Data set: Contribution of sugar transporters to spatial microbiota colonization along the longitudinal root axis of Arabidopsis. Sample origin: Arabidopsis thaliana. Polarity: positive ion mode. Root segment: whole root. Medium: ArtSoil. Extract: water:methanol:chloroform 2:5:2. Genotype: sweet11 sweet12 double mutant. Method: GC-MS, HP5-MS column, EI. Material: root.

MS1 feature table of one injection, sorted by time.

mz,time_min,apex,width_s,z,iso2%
277.1,13.52,1.7e3,2,-,-
430.1,13.52,1.5e3,2,-,-
333.1,13.52,1.3e4,2,-,-
292.1,13.52,1.2e4,2,-,-
103.0,13.52,1.1e4,3,1,-
307.1,13.52,6.3e3,2,1,15
394.2,13.52,5.7e3,2,1,21
319.1,13.52,5.6e3,2,1,23
189.1,13.52,5.4e3,2,-,-
293.1,13.52,4.2e3,2,-,-
334.1,13.52,5.2e3,2,-,-
306.1,13.52,1.6e3,2,-,-
511.2,13.52,1.5e3,2,-,-
393.1,13.52,2.2e3,2,-,-
315.1,13.53,7.3e3,2,1,-
445.2,13.53,5.2e3,1,1,20
256.0,13.53,3.1e3,2,-,-
373.0,13.53,2.1e3,2,1,20
314.0,13.53,1.5e3,2,-,-
225.0,13.53,1.5e3,2,-,-
370.1,13.53,4.8e3,2,1,21
387.1,13.53,2.6e3,1,1,-
328.1,13.53,2.1e3,2,-,-
241.0,13.53,1.8e3,4,-,-
389.1,13.53,1.7e3,1,1,-
83.0,13.56,6.8e3,2,-,-
167.0,13.56,2.7e3,2,-,-
213.1,13.56,2.6e3,2,-,-
70.0,13.56,2.6e3,2,-,-
87.0,13.56,1.8e3,4,-,-
276.0,13.56,1.5e3,2,-,-
130.0,13.56,1.4e4,2,-,-
362.2,13.56,1.4e4,2,1,17
273.1,13.56,1.3e4,2,1,15
116.0,13.56,1.3e4,2,-,-
142.1,13.56,1.3e4,2,-,-
115.1,13.56,1.3e4,2,-,-
188.1,13.56,1.1e4,2,-,-
132.0,13.56,1.0e4,2,-,-
72.1,13.56,9.7e3,2,-,-
344.2,13.56,8.4e3,2,-,-
228.1,13.56,8.4e3,2,-,-
101.0,13.56,7.6e3,4,-,-
244.1,13.56,7.6e3,2,-,-
146.1,13.56,7.3e3,3,-,-
140.0,13.56,6.8e3,2,-,-
272.1,13.56,6.8e3,2,-,-
84.0,13.56,6.8e3,2,-,-
302.1,13.56,6.3e3,2,-,-
154.1,13.56,5.9e3,2,-,-
173.0,13.56,5.1e3,2,-,-
112.0,13.56,4.9e3,2,-,-
172.0,13.56,4.8e3,2,-,-
211.0,13.56,4.5e3,4,-,-
61.0,13.56,3.7e3,2,-,-
86.0,13.56,3.4e3,2,-,-
214.0,13.56,3.3e3,2,-,-
98.1,13.56,2.9e3,2,-,-
174.0,13.56,2.9e3,2,-,-
202.1,13.56,2.7e3,2,-,-
118.0,13.56,2.4e3,3,-,-
329.1,13.56,2.3e3,2,-,-
190.0,13.56,2.3e3,2,-,-
90.0,13.56,2.1e3,2,-,-
71.0,13.56,1.7e3,4,-,-
239.0,13.56,1.6e3,3,-,-
304.1,13.56,1.6e3,2,-,-
216.1,13.56,9.1e3,1,-,-
117.0,13.56,8.3e3,5,-,-
291.1,13.56,6.9e3,2,-,-
258.1,13.56,6.9e3,2,-,-
144.0,13.56,5.1e3,2,-,-
102.0,13.56,3.6e3,2,-,-
303.1,13.56,3.4e3,2,-,-
141.0,13.56,2.9e3,2,-,-
259.0,13.56,2.8e3,2,-,-
200.0,13.56,2.4e3,2,-,-
212.0,13.56,2.0e3,2,-,-
160.0,13.56,2.0e3,2,-,-
185.0,13.56,1.7e3,3,-,-
162.0,13.56,1.6e3,2,-,-
187.0,13.56,1.6e3,2,-,-
113.0,13.57,6.2e3,3,-,-
221.1,13.57,5.8e3,3,1,18
183.0,13.57,2.8e3,2,-,-
85.0,13.57,2.7e3,3,-,-
153.0,13.57,2.5e3,3,-,-
151.0,13.57,1.8e3,3,-,-
231.1,13.57,6.9e3,2,-,-
135.0,13.57,3.1e3,4,-,-
119.0,13.57,2.9e3,3,-,-
89.0,13.57,2.8e3,3,-,-
81.0,13.57,1.8e3,2,-,-
143.0,13.57,6.8e3,2,-,-
345.1,13.57,5.0e3,2,-,-
318.1,13.57,4.4e3,1,-,-
317.1,13.57,4.3e3,2,-,-
159.0,13.57,4.2e3,2,-,-
163.0,13.57,4.1e3,2,-,-
215.1,13.57,3.3e3,2,-,-
105.0,13.57,2.2e3,5,-,-
175.0,13.57,2.0e3,2,-,-
169.0,13.58,9.1e3,1,1,-
243.1,13.58,8.0e3,2,-,-
255.0,13.58,3.4e3,2,-,-
319.1,13.58,3.1e3,2,-,-
271.1,13.58,2.5e3,2,-,-
177.0,13.58,2.2e3,2,-,-
435.2,13.58,2.1e3,1,1,21
111.0,13.58,1.5e3,3,-,-
320.0,13.58,1.5e3,2,-,-
331.1,13.58,5.3e3,2,1,-
346.1,13.58,2.5e3,3,-,-
392.1,13.58,2.2e3,3,-,-
253.0,13.59,7.0e3,2,-,-
254.0,13.59,2.2e3,2,-,-
292.1,13.62,1.0e4,2,1,14
333.1,13.63,2.1e3,2,-,-
204.1,13.63,5.7e3,2,-,-
247.0,13.64,2.4e3,2,-,-
110.0,13.67,2.3e3,3,-,-
199.0,13.68,2.2e3,3,-,-
258.0,13.68,1.7e3,3,-,-
257.1,13.68,4.0e3,3,-,-
83.0,13.68,2.9e3,2,-,-
201.1,13.68,8.0e3,2,1,-
117.0,13.68,6.1e3,2,-,-
129.0,13.68,5.7e3,2,-,-
152.1,13.68,4.8e3,2,-,-
104.0,13.68,3.2e3,2,-,-
116.0,13.68,1.9e3,2,-,-
111.0,13.68,1.9e3,2,-,-
273.1,13.68,1.6e3,2,1,24
183.0,13.68,1.6e3,2,-,-
317.2,13.69,1.2e4,2,1,16
103.0,13.69,9.1e3,2,-,-
251.1,13.69,8.5e3,1,1,-
140.0,13.69,3.8e3,1,-,-
310.1,13.69,2.7e3,2,-,-
193.0,13.69,2.1e3,2,-,-
67.0,13.69,2.0e3,3,-,-
178.0,13.69,1.7e3,1,-,-
153.0,13.69,1.6e3,2,-,-
221.1,13.69,1.1e4,2,1,14
97.0,13.69,2.5e3,4,-,-
150.9,13.69,1.7e3,2,-,-
247.0,13.69,2.4e3,2,-,-
188.0,13.70,3.2e3,2,-,-
299.0,13.70,2.6e3,3,-,-
312.0,13.70,2.0e3,2,-,-
185.0,13.72,1.6e3,2,-,-
314.1,13.72,3.6e3,2,1,14
239.0,13.72,1.6e3,1,-,-
174.0,13.73,1.5e3,4,-,-
293.1,13.75,1.6e3,2,-,-
292.1,13.75,4.3e3,2,-,-
118.0,13.80,2.3e3,2,-,-
204.0,13.80,2.3e3,2,-,-
280.0,13.80,1.5e3,2,-,-
214.1,13.82,9.8e3,2,1,-
120.0,13.82,7.1e3,2,-,-
91.0,13.82,3.5e3,3,-,-
121.0,13.83,8.3e3,2,1,-
93.9,13.83,1.8e3,2,-,-
65.0,13.83,1.7e3,2,-,-
119.0,13.83,1.5e3,4,-,-
93.0,13.83,2.7e3,3,-,-
65.1,13.83,1.6e3,2,-,-
116.0,13.84,2.5e3,3,-,-
133.0,13.84,9.1e3,3,-,-
219.1,13.84,2.3e3,2,-,-
307.0,13.84,2.1e3,2,-,-
128.1,13.84,7.6e3,2,-,-
258.1,13.84,4.3e3,2,-,-
156.0,13.84,1.9e3,3,-,-
82.0,13.84,1.6e3,2,-,-
346.1,13.84,1.5e3,2,-,-
334.2,13.85,1.3e4,2,1,15
244.1,13.85,7.5e3,2,1,16
172.0,13.85,3.7e3,3,-,-
129.0,13.85,3.1e3,2,-,-
89.0,13.85,2.8e3,4,-,-
218.1,13.85,2.4e3,2,-,-
115.0,13.85,2.2e3,3,-,-
154.0,13.85,2.1e3,2,-,-
227.1,13.85,1.7e3,4,-,-
259.0,13.85,1.5e3,2,-,-
392.2,13.85,1.0e4,3,1,19
302.1,13.85,8.1e3,3,1,14
276.1,13.85,4.6e3,3,1,16
350.1,13.86,1.8e3,2,1,-
255.1,13.87,1.7e3,2,-,-
267.0,13.89,1.2e4,2,1,20
191.0,13.89,4.9e3,3,-,-
265.0,13.89,4.6e3,2,1,-
384.9,13.89,3.7e3,2,1,-
339.0,13.89,3.2e3,2,-,-
279.0,13.89,2.7e3,2,1,-
193.0,13.89,2.6e3,2,-,-
87.0,13.89,2.3e3,2,-,-
